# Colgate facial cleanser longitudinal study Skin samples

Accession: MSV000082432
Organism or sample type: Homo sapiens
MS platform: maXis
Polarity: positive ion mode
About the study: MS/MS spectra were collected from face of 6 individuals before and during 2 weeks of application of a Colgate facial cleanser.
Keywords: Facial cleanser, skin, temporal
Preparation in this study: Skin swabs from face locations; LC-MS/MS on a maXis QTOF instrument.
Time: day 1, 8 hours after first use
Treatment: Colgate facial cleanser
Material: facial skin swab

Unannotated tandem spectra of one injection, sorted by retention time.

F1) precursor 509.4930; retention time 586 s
m/z 113.0613   9 / 113.0936   11 / 123.1206   10 / 127.1342   9 / 212.1501   9 / 219.2147   10 / 226.2043   31 / 243.2637   11 / 244.2102   18 / 253.2466   10 / 254.2347   100 / 255.2223   16 / 255.2431   16 / 268.2557   13 / 271.1597   16 / 271.2719   29 / 272.2535   12 / 281.2745   24 / 282.2600   44 / 282.2878   100 / 283.2621   20 / 298.2904   18 / 299.3133   16 / 300.3044   9 / 309.3305   10 / 310.3126   18 / 491.4400   13 / 507.4324   19.

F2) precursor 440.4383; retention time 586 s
m/z 97.0650   59 / 99.0704   51 / 109.0618   41 / 137.1287   33 / 138.1257   26 / 164.1147   55 / 169.1668   43 / 179.0999   53 / 243.1753   29 / 244.2309   53 / 327.1987   34 / 382.4090   50 / 393.3760   27 / 412.3622   28 / 423.3931   100 / 424.4396   19 / 425.1783   27 / 428.1336   31 / 437.1569   48 / 438.1635   12 / 438.4305   60.

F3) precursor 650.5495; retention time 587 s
m/z 77.0619   41 / 123.0787   35 / 124.1139   32 / 161.1320   31 / 198.1510   41 / 200.1585   34 / 225.9083   35 / 231.2243   32 / 267.0992   39 / 291.2084   36 / 334.2701   36 / 337.0960   34 / 339.2929   47 / 340.3579   41 / 352.2548   28 / 366.3665   27 / 388.2151   30 / 402.3240   100 / 402.3720   26 / 403.3286   36 / 537.2822   29 / 595.4180   27 / 632.6064   35 / 647.2937   31 / 647.4002   31 / 648.3694   27 / 648.4463   52 / 648.4931   41.

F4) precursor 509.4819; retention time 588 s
m/z 93.0640   13 / 121.0902   11 / 135.1245   10 / 143.1056   12 / 162.1381   10 / 169.0715   11 / 169.1116   19 / 200.1814   12 / 226.2150   65 / 237.2169   24 / 244.2265   36 / 245.2332   11 / 253.2552   16 / 254.2484   54 / 255.2399   33 / 269.2679   11 / 271.2640   21 / 272.2523   20 / 282.2760   100 / 298.2636   17 / 298.2847   12 / 299.2782   17 / 300.2039   10 / 300.3044   10 / 310.2958   13 / 326.2973   13 / 327.3314   10 / 507.4568   13.

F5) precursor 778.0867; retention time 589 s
m/z 117.0932   21 / 165.1620   23 / 224.1810   24 / 225.9368   47 / 226.9225   18 / 247.1025   28 / 248.9231   19 / 267.2319   21 / 278.3046   20 / 279.1279   20 / 283.0396   22 / 297.2633   19 / 347.1955   19 / 399.1799   26 / 409.9603   22 / 429.9147   22 / 524.3905   22 / 561.9531   30 / 561.9893   34 / 580.9677   25 / 693.9698   85 / 693.9953   96 / 695.0115   21 / 736.0029   19 / 736.0710   38 / 762.6603   21 / 775.5409   21 / 778.0898   100.

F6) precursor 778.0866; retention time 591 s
m/z 88.0428   8 / 115.0766   10 / 115.1077   11 / 173.1505   9 / 175.1298   11 / 226.9269   11 / 236.9499   7 / 246.9150   15 / 247.0159   11 / 247.1079   11 / 299.2459   7 / 317.9217   10 / 341.0098   7 / 357.9500   8 / 361.0099   7 / 370.1883   11 / 415.2022   8 / 446.3120   7 / 461.3248   8 / 465.3488   7 / 469.9420   8 / 578.5753   9 / 579.9886   7 / 693.9894   100 / 695.0115   15 / 736.0340   39 / 775.7148   7 / 778.0785   52.

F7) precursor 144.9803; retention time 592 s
m/z 121.8550   4 / 121.9644   94 / 121.9976   7 / 127.0797   12 / 131.9622   17 / 144.9829   100.

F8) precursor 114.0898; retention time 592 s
m/z 114.0292   6 / 114.0906   100.

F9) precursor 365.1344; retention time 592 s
m/z 99.1166   12 / 209.1305   10 / 237.1119   5 / 248.1210   14 / 251.0431   16 / 265.1374   10 / 297.1560   10 / 305.1609   10 / 365.1292   100.

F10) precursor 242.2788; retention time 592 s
m/z 143.1472   100 / 149.0918   94 / 177.1266   75 / 184.1888   98 / 195.1059   91 / 226.1795   68.

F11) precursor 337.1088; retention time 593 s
m/z 109.1012   4 / 123.0793   9 / 128.1001   5 / 135.1160   4 / 165.1590   6 / 193.0716   4 / 223.1499   4 / 237.2534   4 / 278.1389   6 / 281.1082   5 / 322.2409   7 / 335.1835   12 / 335.2267   4 / 337.1039   100.

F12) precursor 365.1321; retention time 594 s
m/z 89.0561   7 / 95.0748   6 / 113.0538   9 / 127.1072   8 / 128.0462   8 / 135.1163   11 / 185.0349   6 / 233.1186   2 / 240.9954   5 / 260.3014   2 / 283.2239   6 / 293.1311   8 / 305.1533   4 / 317.1908   4 / 322.1349   6 / 363.1771   9 / 363.2233   14 / 365.1364   100.

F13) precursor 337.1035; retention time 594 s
m/z 80.9475   3 / 139.0736   2 / 163.1554   1 / 175.0972   3 / 185.1009   3 / 209.0066   1 / 212.2027   3 / 243.1431   2 / 251.1921   2 / 252.0451   2 / 308.9296   1 / 335.1972   4 / 335.2250   5 / 335.2563   2 / 337.1064   100.

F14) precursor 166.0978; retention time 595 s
m/z 124.0865   21 / 125.0846   5 / 126.0705   4 / 166.0997   100.

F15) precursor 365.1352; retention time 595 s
m/z 90.9756   8 / 91.9789   6 / 118.0842   3 / 123.0434   5 / 160.9805   4 / 226.9497   20 / 298.0217   4 / 299.1826   3 / 336.1738   4 / 361.3609   2 / 363.1725   3 / 363.2098   9 / 365.1396   100.

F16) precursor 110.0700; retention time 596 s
m/z 100.9524   6 / 110.0701   100.

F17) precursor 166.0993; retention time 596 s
m/z 108.0702   11 / 110.0921   12 / 124.0851   14 / 125.0797   28 / 147.9243   5 / 148.0859   25 / 149.0803   11 / 166.1028   100.

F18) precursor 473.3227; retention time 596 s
m/z 177.1048   5 / 199.0563   3 / 200.0597   18 / 200.9515   3 / 201.0525   3 / 202.0578   6 / 226.9507   3 / 227.2758   1 / 267.1198   3 / 269.1104   6 / 269.1565   3 / 286.1276   1 / 306.8912   1 / 311.0737   3 / 335.1837   2 / 351.4297   2 / 373.1665   3 / 376.8040   3 / 401.1341   4 / 406.9345   3 / 418.2681   2 / 473.3231   100.

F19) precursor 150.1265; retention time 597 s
m/z 126.9690   21 / 150.1278   100.

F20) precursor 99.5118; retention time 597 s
m/z 87.0061   33 / 88.0062   11 / 90.9461   47 / 96.0188   37 / 97.0128   100 / 98.0043   42.

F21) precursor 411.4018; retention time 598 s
m/z 93.0689   22 / 141.0890   28 / 149.1345   31 / 151.0411   24 / 151.1447   20 / 163.1579   20 / 191.1772   37 / 203.1754   19 / 231.2195   21 / 245.2261   14 / 260.8364   19 / 261.2688   15 / 277.8557   22 / 289.1805   15 / 302.2885   13 / 303.9285   25 / 313.2832   13 / 317.1954   25 / 320.9298   16 / 324.1748   14 / 326.8166   19 / 345.2016   22 / 359.2361   15 / 361.2502   15 / 369.1068   16 / 386.7837   17 / 387.3938   17 / 411.3993   100.

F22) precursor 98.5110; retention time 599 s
m/z 78.0038   85 / 87.0068   100 / 97.0062   60.

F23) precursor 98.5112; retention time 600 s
m/z 77.9972   13 / 87.0023   100 / 87.9992   27 / 96.0074   39 / 97.0064   22.

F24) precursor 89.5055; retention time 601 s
m/z 77.9957   14 / 86.0090   3 / 87.0030   100.
